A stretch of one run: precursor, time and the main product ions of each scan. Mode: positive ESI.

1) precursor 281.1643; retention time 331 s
faint (0-10%): 205.083 / 123.035 / 122.032 / 121.027. moderate (10-30%): 281.166 / 207.090 / 206.089. intense (30-100%): 151.027 / 150.026 / 149.022.

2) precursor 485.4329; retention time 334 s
faint (0-10%): 468.410 / 467.452 / 467.439 / 463.272 / 313.274 / 264.263 / 181.085. moderate (10-30%): 467.342 / 59.062. intense (30-100%): 485.433.

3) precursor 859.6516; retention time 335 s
faint (0-10%): 777.532. moderate (10-30%): 469.366. intense (30-100%): 413.268.

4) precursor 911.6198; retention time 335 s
faint (0-10%): 867.527 / 853.559 / 829.550 / 827.553 / 777.434 / 767.466 / 767.437 / 752.523 / 643.466 / 517.310 / 516.306. moderate (10-30%): 826.537. intense (30-100%): 911.619.

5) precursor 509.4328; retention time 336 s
faint (0-10%): 409.335 / 373.317 / 301.141 / 293.211 / 231.058 / 187.026 / 151.070 / 119.034 / 119.025. moderate (10-30%): 451.378 / 59.062. intense (30-100%): 509.435.

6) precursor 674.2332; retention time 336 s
moderate (10-30%): 674.230. intense (30-100%): 616.179 / 614.183.

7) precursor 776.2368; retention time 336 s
faint (0-10%): 731.543 / 503.106 / 341.012 / 281.051. moderate (10-30%): 741.195 / 445.122 / 429.089 / 371.102 / 355.068 / 184.073. intense (30-100%): 776.232 / 730.539 / 717.445 / 593.458.

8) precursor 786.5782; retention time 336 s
faint (0-10%): 769.563 / 728.551 / 601.520 / 600.513 / 593.512 / 339.292 / 337.273 / 313.275 / 311.257 / 263.237 / 184.071. moderate (10-30%): 645.487 / 575.506. intense (30-100%): 786.574.

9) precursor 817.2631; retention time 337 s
faint (0-10%): 806.573 / 805.585 / 759.568 / 645.478 / 632.353 / 582.337. moderate (10-30%): 805.553 / 804.560 / 470.230 / 219.174 / 184.072 / 179.108. intense (30-100%): 800.531 / 730.540.

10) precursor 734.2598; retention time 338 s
faint (0-10%): 184.072. moderate (10-30%): 734.254 / 674.231. intense (30-100%): 616.179.

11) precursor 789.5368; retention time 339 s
faint (0-10%): 781.563 / 780.546 / 752.513 / 730.568 / 730.540 / 185.078. moderate (10-30%): 184.072. intense (30-100%): 731.543.

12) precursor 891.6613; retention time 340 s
faint (0-10%): 891.650 / 874.558 / 829.502 / 806.504 / 613.516 / 184.071. intense (30-100%): 804.557 / 614.524.

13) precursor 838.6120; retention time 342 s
moderate (10-30%): 838.609 / 184.072. intense (30-100%): 780.556.

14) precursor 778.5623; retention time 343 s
faint (0-10%): 776.058 / 184.072 / 146.981. moderate (10-30%): 573.489. intense (30-100%): 719.465 / 595.472.

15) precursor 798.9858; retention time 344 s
faint (0-10%): 780.573 / 613.513 / 279.163 / 261.149 / 185.075 / 149.019. moderate (10-30%): 784.596 / 781.560 / 780.556 / 615.510 / 599.494 / 496.324. intense (30-100%): 391.286 / 184.074.

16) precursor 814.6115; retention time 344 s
moderate (10-30%): 814.609 / 184.073. intense (30-100%): 756.557.

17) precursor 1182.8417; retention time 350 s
moderate (10-30%): 829.564 / 828.556 / 807.581 / 806.575 / 803.549 / 781.557 / 779.544 / 757.559 / 756.557 / 725.556. intense (30-100%): 1182.834 / 802.541 / 780.559 / 778.541.

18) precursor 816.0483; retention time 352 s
faint (0-10%): 756.555 / 743.467 / 645.490 / 619.471 / 185.076. moderate (10-30%): 816.052 / 803.543 / 802.541 / 758.567 / 184.072. intense (30-100%): 808.582 / 807.574 / 806.575 / 757.561.

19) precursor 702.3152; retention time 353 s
faint (0-10%): 685.428 / 551.391 / 282.290 / 157.105. moderate (10-30%): 462.302 / 308.295 / 282.277 / 185.071. intense (30-100%): 371.094 / 184.073.

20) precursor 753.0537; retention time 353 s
faint (0-10%): 743.473 / 727.570 / 726.591 / 706.533 / 704.589 / 667.501 / 619.461 / 542.482. moderate (10-30%): 753.045 / 726.563 / 666.492. intense (30-100%): 725.560 / 703.575 / 184.073.

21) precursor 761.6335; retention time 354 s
moderate (10-30%): 184.072. intense (30-100%): 703.577.

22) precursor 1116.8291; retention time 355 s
faint (0-10%): 830.539 / 829.539 / 828.586 / 805.564 / 782.565 / 727.560 / 703.582 / 667.503 / 542.470. moderate (10-30%): 804.551 / 666.492. intense (30-100%): 1116.818 / 726.560 / 725.560.

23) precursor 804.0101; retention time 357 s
faint (0-10%): 801.988 / 769.483 / 744.551 / 146.981. moderate (10-30%): 784.578 / 782.572 / 779.552 / 778.542 / 599.507. intense (30-100%): 783.578 / 745.559 / 745.481 / 621.486 / 184.072.

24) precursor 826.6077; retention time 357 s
faint (0-10%): 808.587 / 782.577 / 767.469 / 766.539 / 643.470. moderate (10-30%): 184.073. intense (30-100%): 826.597 / 768.556.

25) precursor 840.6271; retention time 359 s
moderate (10-30%): 184.072. intense (30-100%): 840.616 / 782.572.

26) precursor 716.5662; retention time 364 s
faint (0-10%): 575.514 / 554.521 / 554.498 / 520.511 / 518.493 / 506.491 / 264.270 / 252.273. moderate (10-30%): 536.505 / 184.072. intense (30-100%): 716.562 / 698.556.

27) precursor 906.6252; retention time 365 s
faint (0-10%): 862.525 / 342.306 / 341.303 / 184.073. moderate (10-30%): 889.573 / 627.537. intense (30-100%): 806.571 / 629.544 / 628.538.

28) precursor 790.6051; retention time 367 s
faint (0-10%): 649.521. moderate (10-30%): 404.389 / 369.354 / 184.073. intense (30-100%): 732.555.

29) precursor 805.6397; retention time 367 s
faint (0-10%): 804.003 / 782.571 / 124.999. intense (30-100%): 184.072.

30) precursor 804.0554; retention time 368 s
faint (0-10%): 785.576 / 784.526 / 783.616 / 745.527 / 745.452 / 663.520 / 219.176 / 185.070. moderate (10-30%): 745.497 / 621.497. intense (30-100%): 784.581 / 783.570 / 782.574 / 184.073.

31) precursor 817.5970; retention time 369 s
faint (0-10%): 810.590 / 809.579 / 808.579 / 770.483 / 646.493. moderate (10-30%): 807.578 / 769.481 / 645.487 / 184.072. intense (30-100%): 817.588 / 806.572.

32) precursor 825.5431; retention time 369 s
faint (0-10%): 808.591 / 807.574 / 806.570 / 785.456 / 712.270 / 697.427 / 661.422 / 623.505 / 551.341 / 479.327 / 184.072. moderate (10-30%): 550.329 / 478.332. intense (30-100%): 825.548.

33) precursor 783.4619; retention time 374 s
faint (0-10%): 527.334 / 497.344 / 496.342 / 184.961 / 184.856 / 124.999 / 86.097. moderate (10-30%): 781.079. intense (30-100%): 185.075 / 184.072.

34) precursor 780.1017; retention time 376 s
faint (0-10%): 575.505 / 185.075 / 146.981. intense (30-100%): 760.580 / 759.575 / 758.573 / 721.481 / 597.486 / 184.072.

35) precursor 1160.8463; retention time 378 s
faint (0-10%): 746.482 / 745.486 / 721.478 / 597.493. moderate (10-30%): 805.562 / 783.571 / 184.071. intense (30-100%): 1160.847 / 804.554 / 782.574 / 781.557 / 780.551 / 759.581 / 758.571.

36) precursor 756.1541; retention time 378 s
faint (0-10%): 754.146 / 615.549 / 186.081 / 185.072 / 124.998. intense (30-100%): 184.073.

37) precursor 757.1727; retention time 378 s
faint (0-10%): 755.168 / 754.540 / 714.449 / 616.549 / 502.323 / 496.349 / 124.995. moderate (10-30%): 185.080. intense (30-100%): 184.072.

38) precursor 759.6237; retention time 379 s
faint (0-10%): 576.507 / 503.333 / 497.345 / 496.339 / 184.961 / 184.856 / 86.097. moderate (10-30%): 757.154 / 124.999. intense (30-100%): 185.074 / 184.072.

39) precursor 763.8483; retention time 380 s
faint (0-10%): 186.077 / 185.076 / 184.072. intense (30-100%): 623.504.

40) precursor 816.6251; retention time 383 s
moderate (10-30%): 808.590 / 184.073. intense (30-100%): 758.573.

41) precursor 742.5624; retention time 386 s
faint (0-10%): 599.506 / 315.282 / 314.278 / 313.274. moderate (10-30%): 600.509. intense (30-100%): 601.513.

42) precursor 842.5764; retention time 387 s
moderate (10-30%): 184.073. intense (30-100%): 784.590.

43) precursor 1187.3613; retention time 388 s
faint (0-10%): 785.593 / 772.590 / 747.495 / 184.071. moderate (10-30%): 807.571. intense (30-100%): 1187.372 / 806.571 / 784.589.

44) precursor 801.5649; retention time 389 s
faint (0-10%): 797.584 / 795.591 / 795.560 / 784.517 / 772.618 / 772.585 / 635.504 / 623.501. moderate (10-30%): 796.582 / 794.568 / 784.587 / 219.175 / 184.072. intense (30-100%): 801.577.

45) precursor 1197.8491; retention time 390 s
moderate (10-30%): 810.587 / 808.615 / 808.577 / 807.577 / 785.607 / 785.578 / 780.543 / 773.593. intense (30-100%): 1197.846 / 830.581 / 806.567 / 793.595 / 792.590 / 784.598.

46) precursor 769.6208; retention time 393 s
faint (0-10%): 628.532 / 184.073. moderate (10-30%): 752.557 / 579.538. intense (30-100%): 580.540.

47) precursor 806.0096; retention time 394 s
faint (0-10%): 797.597 / 796.590 / 794.584 / 786.584 / 785.607 / 785.581 / 783.573 / 746.484 / 734.569 / 601.511. intense (30-100%): 784.588 / 747.497 / 623.505 / 184.073.

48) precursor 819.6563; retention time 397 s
faint (0-10%): 816.998 / 760.581. moderate (10-30%): 185.076. intense (30-100%): 761.591 / 184.073.

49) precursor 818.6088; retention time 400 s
moderate (10-30%): 184.072. intense (30-100%): 818.615 / 760.588.

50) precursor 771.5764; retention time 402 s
faint (0-10%): 577.522. moderate (10-30%): 761.587 / 723.496 / 599.501 / 184.073. intense (30-100%): 760.588.

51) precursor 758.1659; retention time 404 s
faint (0-10%): 185.076 / 124.999. intense (30-100%): 184.073.

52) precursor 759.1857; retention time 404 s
faint (0-10%): 125.001. moderate (10-30%): 185.075. intense (30-100%): 184.073.

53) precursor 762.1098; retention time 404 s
faint (0-10%): 760.157 / 759.166 / 186.077 / 124.999 / 86.097. intense (30-100%): 185.076 / 184.073.

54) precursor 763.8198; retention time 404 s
faint (0-10%): 761.164 / 579.533 / 187.080 / 124.999. intense (30-100%): 186.077 / 185.076 / 184.073.

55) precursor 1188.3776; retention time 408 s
faint (0-10%): 834.614 / 834.591 / 832.573 / 809.602 / 783.567 / 749.500 / 723.493 / 184.071. moderate (10-30%): 856.586 / 786.606 / 760.586. intense (30-100%): 1188.374 / 808.584 / 782.568.

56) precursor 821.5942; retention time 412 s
faint (0-10%): 814.615 / 813.621 / 812.608 / 809.596 / 808.586 / 652.539 / 650.521 / 194.058. moderate (10-30%): 811.613 / 773.506 / 649.520 / 184.073. intense (30-100%): 810.603.

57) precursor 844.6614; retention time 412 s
moderate (10-30%): 844.656 / 184.073. intense (30-100%): 786.607.

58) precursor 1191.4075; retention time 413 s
faint (0-10%): 811.613 / 788.630 / 788.593 / 184.074. moderate (10-30%): 1191.399. intense (30-100%): 810.602 / 809.595 / 808.587 / 787.609 / 786.604.

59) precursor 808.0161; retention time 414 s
faint (0-10%): 603.536 / 185.076 / 146.981. intense (30-100%): 788.602 / 787.605 / 786.601 / 749.510 / 625.514 / 184.073.

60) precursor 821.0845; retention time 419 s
faint (0-10%): 813.620 / 810.587 / 762.608 / 749.512 / 680.558 / 679.563 / 626.524. moderate (10-30%): 811.623 / 185.075. intense (30-100%): 821.082 / 812.617 / 809.596 / 808.589 / 184.072.

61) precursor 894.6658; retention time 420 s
faint (0-10%): 812.526 / 616.181 / 184.073. intense (30-100%): 894.661 / 836.620.

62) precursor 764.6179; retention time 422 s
faint (0-10%): 387.288. moderate (10-30%): 623.539 / 184.072. intense (30-100%): 764.609 / 579.535.

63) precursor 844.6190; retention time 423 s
faint (0-10%): 785.542. moderate (10-30%): 184.072. intense (30-100%): 844.627 / 786.602.

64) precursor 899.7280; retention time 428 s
faint (0-10%): 841.650 / 184.072. intense (30-100%): 812.619.

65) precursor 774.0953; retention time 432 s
faint (0-10%): 764.600 / 725.525 / 725.494 / 612.592 / 602.517 / 579.541 / 185.077 / 124.998. moderate (10-30%): 726.514 / 601.524. intense (30-100%): 774.099 / 763.608 / 762.604 / 184.072.

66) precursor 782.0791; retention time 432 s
faint (0-10%): 765.525 / 723.566 / 646.946 / 577.524 / 492.334 / 355.324. moderate (10-30%): 723.515 / 722.559 / 722.530 / 599.505 / 598.565. intense (30-100%): 782.075 / 641.551 / 184.071.

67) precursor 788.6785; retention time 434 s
faint (0-10%): 605.549 / 524.372 / 506.359 / 504.346 / 185.168 / 185.066 / 184.962 / 184.856 / 125.000 / 86.097. moderate (10-30%): 786.107. intense (30-100%): 184.072.

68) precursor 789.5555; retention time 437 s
faint (0-10%): 606.553 / 525.377 / 524.373 / 184.962 / 125.000 / 86.097. moderate (10-30%): 787.109. intense (30-100%): 185.075 / 184.073.

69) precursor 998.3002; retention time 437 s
faint (0-10%): 720.558 / 593.186 / 579.539 / 519.143 / 503.111 / 415.040 / 341.017 / 281.052. moderate (10-30%): 963.262 / 445.121 / 429.088 / 371.103 / 355.071. intense (30-100%): 998.297.

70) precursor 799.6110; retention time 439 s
faint (0-10%): 790.627 / 764.518 / 751.554 / 637.560 / 627.538 / 606.551 / 194.059 / 185.075. moderate (10-30%): 789.622 / 751.522. intense (30-100%): 788.619 / 184.072.

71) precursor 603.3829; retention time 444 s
faint (0-10%): 88.117. moderate (10-30%): 215.145 / 59.063. intense (30-100%): 265.273 / 241.200.

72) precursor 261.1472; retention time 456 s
moderate (10-30%): 159.971 / 99.984 / 99.975 / 59.060. intense (30-100%): 226.148 / 201.055 / 201.031 / 184.103 / 159.077 / 158.990 / 124.104 / 98.974.

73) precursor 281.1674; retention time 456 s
faint (0-10%): 206.088 / 205.087 / 123.035 / 122.031 / 121.028. moderate (10-30%): 281.164 / 207.092. intense (30-100%): 151.027 / 150.026 / 149.022.

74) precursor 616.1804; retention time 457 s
faint (0-10%): 614.218 / 599.459 / 498.161. moderate (10-30%): 557.159. intense (30-100%): 616.178.

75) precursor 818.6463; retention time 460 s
faint (0-10%): 759.557 / 638.613 / 186.075 / 185.075. moderate (10-30%): 760.592 / 184.072. intense (30-100%): 818.651.

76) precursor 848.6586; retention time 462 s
moderate (10-30%): 184.073. intense (30-100%): 848.661 / 790.638.

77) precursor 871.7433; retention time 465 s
moderate (10-30%): 871.742 / 184.073. intense (30-100%): 813.688.

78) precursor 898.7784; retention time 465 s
faint (0-10%): 857.639 / 836.679 / 835.669 / 827.713 / 825.613 / 815.702 / 813.701 / 811.589 / 754.561 / 198.086 / 184.073 / 86.098. intense (30-100%): 898.775 / 840.655.

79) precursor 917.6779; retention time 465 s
faint (0-10%): 816.640 / 652.600. moderate (10-30%): 776.592. intense (30-100%): 917.673 / 835.668.

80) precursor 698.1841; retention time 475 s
faint (0-10%): 656.166 / 551.506 / 521.154 / 521.136. moderate (10-30%): 594.166. intense (30-100%): 698.181 / 638.155.

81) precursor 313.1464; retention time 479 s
faint (0-10%): 296.211 / 269.037 / 239.072 / 226.984 / 184.105 / 121.028 / 105.028 / 65.040. moderate (10-30%): 295.243. intense (30-100%): 313.146 / 205.084 / 149.021 / 91.054.

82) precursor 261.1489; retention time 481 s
faint (0-10%): 243.091 / 88.110. moderate (10-30%): 219.077 / 201.063 / 178.105 / 174.104 / 159.995 / 99.977. intense (30-100%): 159.001 / 158.990 / 98.975.

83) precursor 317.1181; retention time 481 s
faint (0-10%): 300.270 / 300.154 / 282.225 / 256.981 / 256.961 / 256.946 / 102.089 / 98.974 / 88.111. intense (30-100%): 317.115.

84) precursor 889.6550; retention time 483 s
faint (0-10%): 872.720 / 872.690 / 831.663 / 830.592 / 830.564 / 807.699 / 807.665 / 783.473 / 780.566 / 745.478 / 692.635 / 184.072. moderate (10-30%): 802.681. intense (30-100%): 889.658.

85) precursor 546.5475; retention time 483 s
faint (0-10%): 529.412 / 529.382 / 488.419 / 403.241 / 347.324 / 347.301 / 333.303 / 291.234 / 133.084 / 107.067 / 89.058. moderate (10-30%): 151.096. intense (30-100%): 546.547.

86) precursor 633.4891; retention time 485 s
faint (0-10%): 618.179 / 617.177 / 575.495 / 575.388 / 571.195 / 571.172 / 557.159 / 556.150 / 555.139 / 498.155 / 370.367 / 59.060. intense (30-100%): 633.494 / 616.178.

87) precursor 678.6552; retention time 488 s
faint (0-10%): 661.464 / 661.431 / 643.642 / 618.200 / 618.174 / 617.183 / 602.578 / 369.346 / 291.230 / 262.246 / 133.081 / 59.062. moderate (10-30%): 580.542. intense (30-100%): 678.651.

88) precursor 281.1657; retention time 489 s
faint (0-10%): 206.090 / 205.088 / 123.031 / 122.031 / 121.026. moderate (10-30%): 281.165 / 207.091. intense (30-100%): 151.027 / 150.025 / 149.022.

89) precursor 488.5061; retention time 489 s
faint (0-10%): 471.495 / 430.378 / 428.357 / 313.288 / 303.289 / 289.284 / 275.258 / 210.126 / 97.074. moderate (10-30%): 471.468 / 289.273 / 89.060. intense (30-100%): 488.508 / 107.070.

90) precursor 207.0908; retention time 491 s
faint (0-10%): 151.034 / 144.128 / 124.935 / 80.952 / 65.927. moderate (10-30%): 192.099 / 151.024 / 150.022 / 124.086. intense (30-100%): 165.961.

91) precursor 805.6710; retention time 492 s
faint (0-10%): 788.532 / 746.514 / 746.476 / 746.454 / 413.275 / 413.256 / 185.087 / 184.071 / 143.153 / 59.062. moderate (10-30%): 622.482 / 415.276 / 414.270. intense (30-100%): 805.679.

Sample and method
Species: Mus musculus
Strain: C57BL/6
Material: plasma
Treatment: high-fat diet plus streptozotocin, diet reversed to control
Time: 24 weeks of age
Study: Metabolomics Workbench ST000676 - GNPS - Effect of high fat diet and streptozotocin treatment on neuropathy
